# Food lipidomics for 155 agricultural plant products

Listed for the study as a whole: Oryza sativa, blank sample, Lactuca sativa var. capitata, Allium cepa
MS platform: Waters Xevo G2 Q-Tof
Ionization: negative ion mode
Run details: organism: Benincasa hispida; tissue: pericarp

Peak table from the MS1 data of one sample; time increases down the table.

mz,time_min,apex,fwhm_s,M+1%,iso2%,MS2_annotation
995.595,3.52,2.9e3,4,34,5,
971.552,3.52,2.5e3,6,51,-,
1095.558,3.52,2.3e3,7,-,-,
1097.555,3.52,9.4e2,5,-,-,
831.504,3.55,3.8e4,6,52,-,PI 34:3; C43H77O13P [M-H]-
841.516,3.58,9.3e3,4,51,20,
857.519,3.60,9.8e3,5,-,-,PI 36:4; C45H79O13P [M-H]-
355.322,3.60,7.3e3,6,-,-,
859.529,3.60,1.6e3,8,-,-,
822.528,3.63,1.9e4,7,55,19,PC 36:6; C44H76NO8P [M+HCOO]-
734.476,3.63,1.6e4,6,-,-,PE 36:6; C41H70NO8P [M-H]-
681.452,3.63,1.7e3,7,-,-,
743.487,3.66,1.3e4,6,-,-,PG 34:3; C40H73O10P [M-H]-
957.578,3.66,1.0e4,7,-,-,
807.500,3.66,3.0e3,8,-,-,
793.505,3.66,2.2e3,10,37,-,
959.583,3.66,1.9e3,7,-,-,
947.556,3.66,8.6e2,7,-,-,
817.514,3.69,2.9e4,5,52,15,
707.465,3.69,1.6e4,6,50,-,C40H68O8P-
845.519,3.69,1.1e3,12,-,-,
765.513,3.69,6.7e2,6,-,-,
983.594,3.72,4.3e4,6,63,20,
833.518,3.72,4.3e4,6,48,14,PI 34:2; C43H79O13P [M-H]-
973.561,3.72,1.6e3,16,-,-,
997.614,3.72,1.5e3,6,-,-,
1001.583,3.72,1.4e3,6,-,-,
719.483,3.74,1.7e3,8,44,9,
975.570,3.74,1.1e3,9,-,-,
798.534,3.76,3.1e3,10,-,-,
446.376,3.76,1.7e3,7,-,-,
1422.001,3.76,7.9e2,7,-,-,
819.527,3.79,1.3e5,6,52,-,
758.543,3.79,7.9e4,7,-,-,C41H76NO11-
775.531,3.79,9.6e3,5,-,-,
836.519,3.79,7.1e3,7,-,-,
369.337,3.79,2.4e3,11,20,-,
749.519,3.79,2.4e3,7,-,-,
750.512,3.79,2.2e3,7,-,-,
858.538,3.79,2.1e3,16,-,-,
